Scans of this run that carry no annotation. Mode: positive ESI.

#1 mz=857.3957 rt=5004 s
        Mass          int
=========================
     195.068           38
     253.067           33
     411.324           19
     439.508           22
     489.487           18
     527.061           20
     552.630           28
     560.578           44
     576.299           23
     584.851           24
     628.559           24
     680.591           23
     689.732           25
     715.758           19
     767.870           18
     795.988           47
     799.773           29
     801.543           27
     822.719           41
     839.014          100
     840.007           54
     842.121           22

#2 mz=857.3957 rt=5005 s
        Mass          int
=========================
     219.160           36
     221.142           11
     283.277           12
     507.949           12
     523.424           10
     558.598           12
     575.282           14
     600.623           10
     606.958           16
     646.713           14
     709.620           10
     727.826           12
     777.878            9
     779.731           14
     792.727           11
     795.709           12
     796.486           11
     799.588           24
     801.382           16
     822.637            9
     838.819           56
     840.047          100

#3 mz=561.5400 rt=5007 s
        Mass          int
=========================
     235.152           12
     282.053           11
     283.137           17
     291.205           11
     311.321           21
     325.319           11
     339.319           17
     417.503           14
     445.431           10
     449.477            9
     451.400           11
     461.483            9
     485.519           16
     501.320           11
     503.323           14
     507.563           11
     518.436           10
     528.109           10
     533.376           12
     543.455           92
     544.462          100
     553.480           14

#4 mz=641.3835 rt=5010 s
        Mass          int
=========================
     195.043          100
     267.207           24
     271.112            6
     307.281            6
     380.376            6
     395.333            6
     405.369            9
     447.309           10
     467.391            8
     522.898            7
     528.327            7
     539.757           11
     543.621            6
     581.414           15
     582.632            7
     584.311           13
     585.488           22
     598.487            8
     605.651           10
     623.331           38
     624.416           60
     625.163            7

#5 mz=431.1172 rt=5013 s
        Mass          int
=========================
     125.091            6
     208.864           15
     211.021           12
     225.067            6
     237.008           94
     237.889            4
     297.331            6
     318.906           44
     320.900          100
     342.036            7
     343.127           13
     371.101            8
     375.243           43
     412.394            4
     413.320           41
     414.208            5

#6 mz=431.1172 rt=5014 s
        Mass          int
=========================
     125.129            4
     195.089            8
     209.139           11
     211.108            8
     237.050          100
     247.171            4
     273.265            5
     289.181            7
     297.286            6
     311.362           13
     318.957           44
     320.981           80
     343.040           16
     361.442            6
     371.353           12
     375.264           51
     379.341            7
     387.299            5
     412.379            8
     413.287           48
     414.334           21

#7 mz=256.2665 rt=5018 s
        Mass          int
=========================
      71.097            4
      88.125           28
     128.160            4
     130.059            4
     144.128           12
     156.090            8
     171.126            4
     180.044           15
     194.250            7
     196.170           14
     198.100            5
     199.173           10
     212.956            5
     214.082            5
     224.281           13
     238.237          100
     239.217           51

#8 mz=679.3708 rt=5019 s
        Mass          int
=========================
     196.976            9
     202.995            4
     264.178            4
     273.318           11
     283.333            5
     301.330            8
     310.321            5
     371.246            8
     383.190           13
     401.284            8
     421.076           10
     485.330            6
     547.360            4
     564.286            4
     567.709            9
     584.770            6
     607.640           22
     623.478           43
     635.448            8
     645.297            8
     661.485           72
     662.437          100

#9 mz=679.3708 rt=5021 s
        Mass          int
=========================
     265.150           12
     279.277           11
     285.244           14
     313.159           11
     366.406           15
     417.391           14
     475.389           13
     489.266           15
     505.198           10
     517.457           15
     536.395           16
     546.436           17
     549.405           16
     566.258           16
     568.771           11
     617.386           21
     623.640           14
     636.438           12
     643.316           17
     661.545           49
     662.545          100
     667.127           13

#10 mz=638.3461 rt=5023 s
        Mass          int
=========================
     393.090            9
     394.094            8
     525.185            9
     526.188           29
     581.248           14
     582.252          100

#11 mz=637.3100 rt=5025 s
        Mass          int
=========================
     393.090            7
     525.185           22
     581.249          100
     637.311           32

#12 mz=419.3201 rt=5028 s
        Mass          int
=========================
     113.087            7
     123.041            4
     127.139           49
     149.110           18
     167.134            7
     176.991            4
     221.124            6
     261.172           19
     275.162          100
     279.305            6
     289.197           14
     293.155           33
     316.354            8
     329.266           10
     359.283           11
     360.350            5
     363.201           12
     378.131            5
     389.816            8
     398.235            6
     401.442           19
     402.357           29

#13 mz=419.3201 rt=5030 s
        Mass          int
=========================
     107.082           10
     127.165           65
     141.130            8
     149.010           23
     159.096            5
     167.068            7
     241.130            5
     261.199           26
     275.194          100
     279.182           15
     289.137           20
     293.214           33
     307.228           12
     319.931            5
     345.061            6
     359.344            8
     361.018            6
     363.271           11
     383.220            9
     387.247            5
     401.404           54
     402.274            5

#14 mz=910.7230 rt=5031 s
        Mass          int
=========================
     249.237           27
     263.311           17
     309.272           22
     381.438           55
     406.391           14
     446.811           16
     589.583           91
     608.714          100
     632.344           69
     637.495           70
     652.172           53
     658.695           22
     783.221           37
     850.818           41
     863.674           41
     876.337           40
     890.216           38
     892.993           69
     893.932           55
     894.573           60

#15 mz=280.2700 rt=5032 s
        Mass          int
=========================
      95.087            6
      97.102            3
     109.102            6
     114.093            4
     123.118            5
     128.108            5
     135.118            4
     137.134            4
     142.124            4
     147.118            3
     149.134            5
     151.150            4
     156.140            3
     161.134            3
     163.150            4
     165.165            5
     170.156            3
     179.181            4
     184.171            3
     245.229           35
     263.240           56
     280.267          100

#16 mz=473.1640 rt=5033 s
        Mass          int
=========================
     111.906            6
     116.969           20
     119.852            6
     159.894            5
     195.038          100
     199.150            5
     222.216            5
     232.107            4
     237.085           47
     262.020            5
     341.671            5
     348.307            6

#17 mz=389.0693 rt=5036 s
        Mass          int
=========================
     108.073            6
     137.048            9
     281.286            4
     304.166            8
     329.107           12
     370.197            9
     371.208          100
     372.215           45

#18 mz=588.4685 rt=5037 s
        Mass          int
=========================
     142.164           79
     299.119           15
     311.083           11
     370.205           17
     415.431           24
     421.301           10
     438.765           14
     450.219           12
     461.242           13
     469.466           10
     476.998           15
     501.749           11
     503.750           17
     505.714           16
     512.463           11
     529.347           15
     552.930           21
     553.542           19
     554.716           15
     557.649           12
     570.544          100
     571.586           84

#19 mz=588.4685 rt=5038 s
        Mass          int
=========================
     139.098           17
     142.148           78
     211.092           14
     304.278           13
     370.306           23
     455.514           13
     459.316           23
     473.214           22
     476.520           15
     483.533           13
     488.356           12
     514.375           11
     528.392           31
     530.426           21
     544.768           12
     546.738           18
     552.352           15
     554.368           13
     570.473           97
     571.543          100
     572.254           16
     579.517           12

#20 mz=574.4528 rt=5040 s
        Mass          int
=========================
     128.025           74
     151.125           10
     239.123           16
     311.066           14
     330.239           14
     345.099           10
     346.338           26
     385.455           15
     411.968           14
     434.088           10
     447.527           17
     476.765           15
     482.567           10
     496.364           10
     513.839           11
     514.441           27
     527.868           15
     532.628           12
     539.404           15
     556.477          100
     557.572           76
     558.613           13

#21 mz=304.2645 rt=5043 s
        Mass          int
=========================
      97.110           20
     100.111            7
     162.102            9
     163.176            5
     176.175           14
     180.107           10
     206.951           12
     215.179           13
     215.990           18
     219.817           47
     233.148           22
     258.174           11
     261.141            5
     261.941           14
     262.706           11
     269.065            9
     286.348          100
     287.224           61

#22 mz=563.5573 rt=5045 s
        Mass          int
=========================
     237.200           13
     247.286            6
     251.219            8
     265.294            4
     281.250            5
     282.285          100
     293.149           26
     327.373           11
     447.499            5
     503.463            5
     507.481            9
     533.366            5
     545.619           31
     546.951           14

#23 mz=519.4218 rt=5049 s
        Mass          int
=========================
     123.165           10
     147.088           10
     177.189            9
     183.221           11
     195.139            9
     235.200            9
     263.209           10
     281.145           17
     309.219           17
     311.351           23
     347.235           10
     373.939           11
     379.417           13
     417.196            9
     431.388           11
     443.454           10
     459.336           24
     470.964           21
     484.418           20
     501.398          100
     502.583           40
     503.426           48

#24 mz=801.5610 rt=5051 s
        Mass          int
=========================
     203.103            6
     219.137          100
     560.263            6
     728.513            8
     783.931           11
     784.580           23

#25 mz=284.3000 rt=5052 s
        Mass          int
=========================
     158.157            9
     247.245            8
     248.262           27
     249.241           54
     256.278            8
     266.278           47
     267.231          100
     267.838            5

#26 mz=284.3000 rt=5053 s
        Mass          int
=========================
     158.109           11
     228.239            4
     247.229            7
     248.245           30
     249.239           58
     256.207            8
     266.236           46
     267.239          100

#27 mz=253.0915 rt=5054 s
        Mass          int
=========================
      95.126            5
     113.124            5
     147.027            4
     151.032           10
     169.036           10
     177.116            9
     179.118           12
     193.055           95
     195.163           28
     197.149            8
     207.110            8
     210.089            5
     211.098           65
     221.234            9
     235.189          100
     236.238            6

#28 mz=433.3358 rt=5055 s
        Mass          int
=========================
      94.896            4
      98.985           89
     147.118           13
     149.025          100
     150.024            6
     208.955           12
     210.953           16
     238.789            4
     245.000           39
     321.032           13
     350.708            5
     377.095           25

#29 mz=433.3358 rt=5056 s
        Mass          int
=========================
      85.098           45
     127.121           64
     141.098           51
     149.035           21
     208.966            6
     275.077           92
     279.188            5
     289.110          100
     293.159           25
     307.202           31
     319.133            6
     320.953           37
     323.048           21
     377.149           24
     415.253           22
     416.262           11

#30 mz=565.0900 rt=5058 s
        Mass          int
=========================
     215.240            5
     241.145            4
     271.234           11
     281.304           13
     309.298           11
     335.200           15
     370.997           29
     453.164            4
     509.145          100
     546.753            4
     547.554           13
     548.378            5

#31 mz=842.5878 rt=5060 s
        Mass          int
=========================
     262.192           11
     400.345           17
     493.364           13
     523.515           15
     547.446           22
     559.399           29
     599.545           11
     604.730           13
     611.505           13
     637.603           12
     669.161           11
     739.824           19
     769.550           21
     781.970           22
     787.367           17
     789.956           14
     796.095           13
     807.337           11
     823.680           12
     824.916          100
     825.700           26
     835.535           15

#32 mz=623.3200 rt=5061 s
        Mass          int
=========================
     117.011           34
     147.119           30
     148.121           14
     159.082            7
     189.165            6
     215.144            5
     223.054            5
     224.059            6
     240.053            5
     245.000           24
     280.122            5
     295.111            5
     314.927           19
     377.096            9
     378.100           13
     379.099            7
     429.070            8
     433.159           38
     434.162           67
     435.164           37
     454.133            7
     623.324          100

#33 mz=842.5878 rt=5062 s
        Mass          int
=========================
     278.217           24
     312.358           18
     315.278           32
     523.521           19
     525.634           34
     531.113           24
     538.739           31
     578.202           24
     599.494           32
     628.455           36
     643.446           28
     682.183           43
     755.457           47
     778.959           20
     780.807           36
     786.440           22
     795.850           23
     796.736           38
     807.560           32
     823.985          100
     824.964           82
     825.901           52

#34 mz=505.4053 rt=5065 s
        Mass          int
=========================
     227.225            4
     253.309            6
     283.294            5
     417.183            5
     447.419            7
     478.264           28
     487.509           43
     488.337          100
     489.112           11

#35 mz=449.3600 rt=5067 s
        Mass          int
=========================
      85.118           38
      99.060           24
     100.039           23
     141.078           85
     142.085           55
     149.134            6
     150.032            5
     263.128            5
     287.281            4
     289.060           33
     290.122          100
     291.167           95
     307.204            6
     308.276           25
     309.181           40
     389.364            7
     393.003            9
     431.319           47
     432.328           11

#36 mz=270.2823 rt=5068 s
        Mass          int
=========================
     144.034            6
     158.165          100
     195.049            8
     210.187           28
     211.099            6
     225.212            8
     228.212           17
     234.282            9
     252.125           44
     253.136           28
     261.763            4

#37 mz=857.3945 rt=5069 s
        Mass          int
=========================
     195.008           38
     219.138           19
     237.089           11
     325.340           14
     433.355           12
     515.612           14
     557.645           13
     559.748           11
     562.576           15
     599.883           15
     620.735           20
     656.171           17
     663.489           18
     669.792           20
     709.432           12
     729.714           16
     797.631           40
     800.371           30
     821.762           12
     838.903           46
     839.815          100
     848.253           14

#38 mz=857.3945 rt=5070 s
        Mass          int
=========================
     194.998           24
     237.099           19
     308.177           21
     519.984           19
     553.329           22
     557.458           19
     575.642           50
     576.417           31
     582.192           21
     620.051           19
     687.892           29
     715.720           20
     729.925           17
     769.724           20
     779.008           24
     797.589           65
     799.887           17
     803.260           28
     804.140           19
     838.769          100
     839.849           96
     840.955           36

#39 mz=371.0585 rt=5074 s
        Mass          int
=========================
     195.037           24
     259.176            6
     268.946            4
     295.006           12
     311.127            8
     329.019          100
     353.081           18
     355.081           16

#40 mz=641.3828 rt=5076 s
        Mass          int
=========================
     194.997          100
     235.101            8
     267.330           16
     283.294           29
     324.128            7
     340.180           13
     360.185            8
     365.363            9
     396.387           10
     443.156            8
     447.462            9
     511.413           12
     523.611           14
     535.450            8
     560.619            8
     563.542           10
     568.656            8
     581.428           17
     583.554           23
     585.365           22
     623.351           83
     624.500           83

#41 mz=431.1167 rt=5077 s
        Mass          int
=========================
     174.100            5
     208.962           10
     210.923            7
     236.971           82
     318.929           40
     320.887          100
     322.017            9
     342.127            6
     343.038           23
     371.264           11
     375.162           46
     413.335           24
     414.158            7

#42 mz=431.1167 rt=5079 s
        Mass          int
=========================
     208.883            8
     210.983            5
     237.045           28
     318.910           46
     320.916          100
     343.060            5
     375.253           11
     413.283           13

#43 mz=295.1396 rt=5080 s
        Mass          int
=========================
      95.094            8
     142.096            6
     151.141            8
     159.006            7
     179.082            8
     196.176           10
     201.113            6
     211.180            6
     221.237            6
     235.104           23
     236.015            6
     237.160           24
     241.258            6
     249.236           24
     251.029            7
     253.252            6
     254.191           10
     259.239            7
     263.183            9
     266.178            8
     277.161          100
     278.174           11

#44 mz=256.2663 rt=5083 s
        Mass          int
=========================
     102.123           21
     121.045            8
     130.126            5
     139.132            6
     140.173            6
     144.053           12
     145.137            9
     158.173           16
     180.052           26
     186.209           13
     195.209           23
     196.130           58
     198.158            5
     200.168           14
     209.207            6
     210.264           10
     211.148           13
     220.219           16
     228.214           40
     238.171          100
     239.169           70
     239.771            7

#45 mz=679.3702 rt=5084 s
        Mass          int
=========================
     292.133            6
     335.269            8
     349.253            8
     385.152            8
     455.473           10
     469.497            6
     489.483            6
     491.596            6
     549.257            8
     574.329            5
     583.794            5
     604.452            5
     605.428            8
     607.634            5
     618.677            6
     623.664           15
     633.377            8
     635.589            7
     657.280           10
     661.664           69
     662.632          100
     673.199            9

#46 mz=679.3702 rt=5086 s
        Mass          int
=========================
     179.113           15
     280.253            8
     285.210            8
     292.253           13
     309.234            7
     336.345            7
     366.991            8
     406.247            9
     411.256           13
     415.446           17
     423.425           12
     489.667            9
     509.439            8
     511.532           13
     517.273            9
     536.513            9
     581.433            8
     598.461            8
     605.648           17
     619.556           32
     661.471           91
     662.511          100

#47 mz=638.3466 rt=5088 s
        Mass          int
=========================
     393.091            9
     394.095            7
     525.185            8
     526.189           26
     581.248           15
     582.252          100

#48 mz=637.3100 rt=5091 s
        Mass          int
=========================
     393.091            7
     525.186           22
     581.249          100
     637.312           32

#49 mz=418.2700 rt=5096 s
        Mass          int
=========================
     165.201           13
     166.080           26
     172.131           12
     234.247           14
     237.036           27
     244.071           13
     251.270           37
     281.329           18
     305.026           19
     306.098           15
     312.282           17
     336.192           20
     342.262           12
     358.663           43
     361.290           38
     362.170          100
     376.892           14
     382.159           15
     400.381           82
     401.266           73
     402.212           23
     403.266           12

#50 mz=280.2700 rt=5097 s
        Mass          int
=========================
      95.087            7
     109.102            7
     114.093            5
     121.102            3
     123.118            5
     128.108            5
     135.118            4
     137.134            4
     142.124            4
     147.118            3
     149.134            4
     151.150            4
     156.140            3
     161.134            3
     163.150            4
     165.166            6
     170.156            4
     179.181            4
     184.172            4
     245.229           33
     263.240           59
     280.267          100

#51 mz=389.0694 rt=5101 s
        Mass          int
=========================
     137.081            8
     229.239            5
     277.109            6
     304.220            9
     307.198           13
     327.124            6
     329.223           16
     330.131            8
     331.024           12
     332.324            5
     336.113            4
     345.209            7
     347.369            5
     348.184            8
     353.323            7
     371.105          100
     372.389           17
     378.097            4

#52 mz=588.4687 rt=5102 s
        Mass          int
=========================
     142.132           84
     252.176           14
     265.259           11
     283.184           13
     304.371           15
     333.309           15
     346.296           18
     364.236           15
     383.141           15
     401.341           15
     475.411           12
     483.574           13
     528.212           12
     530.370           11
     531.215           23
     537.494           15
     538.620           11
     552.408           27
     553.410           15
     570.573          100
     571.657           83
     572.419           16

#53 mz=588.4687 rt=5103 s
        Mass          int
=========================
     128.164           20
     142.151           75
     226.233           20
     241.169           23
     251.236           22
     274.289           33
     276.319           21
     361.392           21
     370.270           20
     415.302           31
     434.310           18
     450.512           20
     461.461           21
     522.836           22
     528.282           31
     544.617           19
     547.610           29
     552.385           23
     553.407           25
     562.725           24
     570.578          100
     571.479           96

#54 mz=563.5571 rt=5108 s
        Mass          int
=========================
     237.107           19
     282.274          100
     293.231           23
     299.274            4
     313.271            7
     327.388            7
     503.387            5
     507.501           18
     545.464           19
     546.393           11
     547.042           18

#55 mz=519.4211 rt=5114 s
        Mass          int
=========================
     177.160           12
     195.128            8
     251.003            6
     253.197           10
     255.286            8
     269.152           11
     283.062            8
     301.023            8
     310.243            6
     311.235           40
     313.310            7
     363.304            9
     392.453            8
     405.334            8
     447.434           15
     475.529            7
     476.483            9
     483.406           11
     501.440          100
     502.409           31
     503.395           35
     511.108            7

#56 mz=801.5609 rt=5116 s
        Mass          int
=========================
     203.055            7
     219.123          100
     728.566            7
     783.839           12
     784.649           21

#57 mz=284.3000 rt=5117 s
        Mass          int
=========================
     158.064            8
     178.165            4
     247.234            9
     248.199           33
     249.211           59
     256.316            9
     266.245           60
     267.222          100

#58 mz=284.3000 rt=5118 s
        Mass          int
=========================
     158.147            7
     247.218            5
     248.247           35
     249.249           47
     256.246            9
     266.242           63
     267.235          100

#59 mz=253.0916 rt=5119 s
        Mass          int
=========================
     151.079           11
     174.984            8
     177.024           11
     192.981          100
     195.014           26
     197.086           11
     207.187           14
     209.844            4
     211.031           81
     217.141           12
     235.198           95
     236.232           11

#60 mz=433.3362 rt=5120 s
        Mass          int
=========================
      95.086            4
      98.985           61
     127.168            5
     147.118           12
     149.025          100
     189.165            6
     208.954            7
     210.952           11
     244.999           27
     282.278            4
     314.751            4
     315.224            4
     321.030           14
     377.096           22
     404.994            4

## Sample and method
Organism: Mus musculus
Acquired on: LTQ Orbitrap Velos
Preparation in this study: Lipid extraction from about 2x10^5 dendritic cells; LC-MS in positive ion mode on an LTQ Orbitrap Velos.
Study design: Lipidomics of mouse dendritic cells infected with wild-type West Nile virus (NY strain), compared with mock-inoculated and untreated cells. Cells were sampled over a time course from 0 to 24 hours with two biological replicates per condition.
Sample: time: 0 h; material: dendritic cells; method: lipidomics, positive mode, LTQ Orbitrap Velos; treatment: untreated
Title: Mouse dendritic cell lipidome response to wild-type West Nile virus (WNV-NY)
